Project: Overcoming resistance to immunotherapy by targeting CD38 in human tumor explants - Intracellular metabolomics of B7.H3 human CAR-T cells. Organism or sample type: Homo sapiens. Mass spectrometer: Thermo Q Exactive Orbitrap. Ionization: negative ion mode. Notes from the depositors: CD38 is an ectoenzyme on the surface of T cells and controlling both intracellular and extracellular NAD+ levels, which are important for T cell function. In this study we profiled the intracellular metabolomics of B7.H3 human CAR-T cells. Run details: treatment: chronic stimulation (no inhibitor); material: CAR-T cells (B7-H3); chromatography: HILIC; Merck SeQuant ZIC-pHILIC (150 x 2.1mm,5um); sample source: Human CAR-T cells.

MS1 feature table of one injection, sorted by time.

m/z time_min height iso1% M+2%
201.004 11.03 8.9e5 - -
395.063 11.03 6.1e5 17 -
88.988 11.03 5.7e5 - -
335.073 11.03 4.8e5 - -
247.045 11.03 4.7e5 - -
266.087 11.03 3.9e5 - -
367.051 11.03 3.5e5 - -
186.004 11.03 3.1e5 - -
344.073 11.03 2.8e5 - -
465.088 11.03 2.0e5 - -
153.019 11.03 1.9e5 - -
171.029 11.03 1.9e5 - -
311.061 11.03 1.9e5 - -
391.088 11.03 1.5e5 - -
146.993 11.05 5.7e5 - -
258.920 11.05 4.9e5 - -
305.062 11.05 4.5e5 - -
273.024 11.05 4.0e5 - -
307.030 11.05 3.2e5 - -
346.055 11.05 2.6e5 - -
227.030 11.05 2.2e5 - -
249.061 11.05 2.1e5 - -
259.056 11.05 1.7e5 - -
270.025 11.05 1.7e5 - -
336.160 11.05 1.5e5 - -
298.913 11.05 1.4e5 - -
394.067 11.05 1.4e5 - -
477.068 11.07 6.1e5 - -
149.009 11.07 5.3e5 - -
181.025 11.07 2.9e5 - -
183.041 11.07 2.8e5 - -
553.078 11.07 1.4e5 - -
425.037 11.09 1.0e6 - -
365.016 11.09 3.1e5 - -
183.029 11.09 2.5e5 - -
118.014 11.09 1.9e5 - -
476.072 11.09 1.7e5 - -
392.015 11.10 1.3e6 - -
335.157 11.10 9.6e5 - -
406.031 11.10 6.3e5 - -
349.021 11.10 3.2e5 - -
390.953 11.10 2.8e5 - -
328.936 11.10 2.7e5 - -
326.972 11.10 2.1e5 - -
245.125 11.10 2.1e5 - -
348.954 11.10 1.8e5 - -
233.010 11.10 1.7e5 - -
213.003 11.10 1.4e5 - -
402.994 11.12 1.2e6 - -
735.981 11.12 2.3e5 - -
207.023 11.14 2.9e5 - -
135.039 11.14 1.9e5 - -
227.201 11.14 1.9e5 - -
312.992 11.14 1.5e5 - -
135.036 11.16 8.4e5 - -
135.022 11.16 3.0e5 - -
135.044 11.16 2.6e5 - -
135.041 11.16 2.5e5 - -
534.968 11.16 2.1e5 - -
89.006 11.16 1.9e5 - -
554.079 11.16 1.7e5 - -
91.040 11.16 1.5e5 - -
278.056 11.18 5.0e5 - -
228.983 11.18 1.6e5 - -
326.960 11.18 1.6e5 - -
479.107 11.20 5.1e5 31 -
306.051 11.20 4.8e5 - -
161.026 11.20 4.7e5 - -
378.036 11.20 4.6e5 - -
445.003 11.20 3.9e5 - -
474.973 11.20 3.5e5 - -
282.019 11.20 3.1e5 - -
306.939 11.20 3.0e5 - -
667.022 11.20 2.8e5 - -
689.005 11.20 2.8e5 - -
423.260 11.20 2.7e5 - -
294.082 11.20 2.4e5 - -
208.046 11.20 2.2e5 - -
710.988 11.20 1.5e5 - -
444.006 11.20 1.4e5 - -
91.022 11.22 6.5e5 - -
105.757 11.22 4.8e5 - -
452.992 11.22 4.7e5 - -
422.791 11.22 3.1e5 73 -
72.993 11.22 2.7e5 - -
500.999 11.22 1.8e5 - -
125.899 11.22 1.5e5 - -
556.977 11.22 1.5e5 - -
309.991 11.24 1.1e6 - -
350.041 11.24 7.5e5 - -
134.047 11.24 7.2e5 - -
422.055 11.24 4.6e5 - -
135.047 11.24 3.7e5 - -
423.252 11.24 2.8e5 - -
422.785 11.24 2.1e5 107 -
496.955 11.24 1.9e5 - -
88.988 11.26 1.0e6 - -
96.977 11.26 7.1e5 - -
134.987 11.26 5.1e5 - -
172.985 11.26 2.6e5 - -
346.947 11.26 2.0e5 - -
492.938 11.26 1.5e5 - -
137.036 11.26 1.5e5 - -
480.981 11.28 4.3e5 - -
422.049 11.28 2.3e5 - -
250.978 11.28 2.0e5 - -
321.026 11.28 2.0e5 - -
104.035 11.28 1.5e5 - -
206.988 11.32 3.7e5 - -
321.046 11.32 3.2e5 - -
392.027 11.32 3.2e5 - -
362.050 11.32 2.9e5 - -
338.072 11.34 1.0e6 13 -
135.025 11.34 9.2e5 - -
291.082 11.34 5.1e5 - -
333.057 11.34 2.6e5 - -
381.047 11.34 2.1e5 - -
510.949 11.34 2.1e5 - -
200.019 11.36 1.3e6 9 -
95.980 11.36 1.2e6 - -
313.019 11.36 2.5e5 - -
94.993 11.36 1.5e5 - -
387.969 11.38 9.0e5 - -
244.970 11.38 2.0e5 - -
394.030 11.38 1.6e5 - -
256.046 11.40 2.1e5 - -
259.022 11.41 1.3e6 - -
466.942 11.41 5.2e5 21 -
255.014 11.41 2.1e5 - -
247.045 11.41 2.0e5 - -
123.056 11.41 1.7e5 - -
467.044 11.41 1.5e5 - -
348.955 11.41 1.4e5 - -
179.019 11.43 4.3e5 - -
389.966 11.43 3.9e5 - -
267.035 11.43 3.1e5 - -
94.977 11.43 1.5e5 - -
429.087 11.45 6.1e5 16 -
238.007 11.45 5.6e5 - -
425.080 11.45 4.6e5 - -
417.058 11.45 2.9e5 - -
245.041 11.45 2.5e5 - -
249.061 11.45 2.2e5 - -
290.970 11.45 2.1e5 - -
135.945 11.45 1.8e5 - -
201.051 11.47 1.3e6 8 -
432.091 11.47 4.3e5 - -
293.051 11.47 4.3e5 - -
402.010 11.47 3.2e5 - -
363.037 11.47 2.7e5 - -
315.984 11.47 2.3e5 - -
94.977 11.47 1.5e5 - -
428.084 11.47 1.4e5 - -
341.072 11.49 5.6e5 13 -
241.011 11.49 4.9e5 - -
270.025 11.49 2.2e5 - -
184.985 11.49 1.7e5 - -
135.025 11.51 5.8e5 - -
413.020 11.51 1.7e5 - -
94.983 11.51 1.4e5 - -
421.006 11.53 2.3e5 - -
249.024 11.53 1.4e5 - -
316.980 11.55 7.9e5 14 8
275.040 11.55 5.6e5 13 -
161.009 11.55 5.5e5 - -
271.056 11.55 3.1e5 - -
194.996 11.55 2.3e5 - -
289.067 11.57 5.5e5 - -
455.084 11.57 3.1e5 - -
206.030 11.57 2.7e5 - -
319.030 11.57 2.5e5 - -
334.046 11.57 2.2e5 - -
135.014 11.57 1.5e5 - -
285.024 11.57 1.4e5 - -
335.042 11.59 9.7e5 12 -
334.009 11.59 6.1e5 - -
170.009 11.59 2.1e5 - -
185.045 11.59 2.0e5 - -
245.030 11.61 6.6e5 - -
177.986 11.61 4.2e5 - -
263.021 11.61 3.1e5 - -
365.016 11.61 3.0e5 - -
221.975 11.61 2.2e5 - -
222.972 11.63 8.3e5 - -
257.030 11.63 8.3e5 13 -
299.953 11.63 4.5e5 - -
301.948 11.63 1.7e5 - -
256.959 11.63 1.5e5 - -
235.045 11.65 7.3e5 - -
135.025 11.65 4.4e5 - -
344.073 11.65 4.1e5 - -
378.926 11.65 3.3e5 - -
282.993 11.65 3.0e5 - -
242.030 11.67 3.2e5 - -
252.982 11.67 2.8e5 - -
367.051 11.67 2.2e5 - -
143.035 11.67 1.6e5 - -
330.960 11.67 1.4e5 - -
301.019 11.69 2.7e5 - -
215.019 11.69 2.1e5 - -
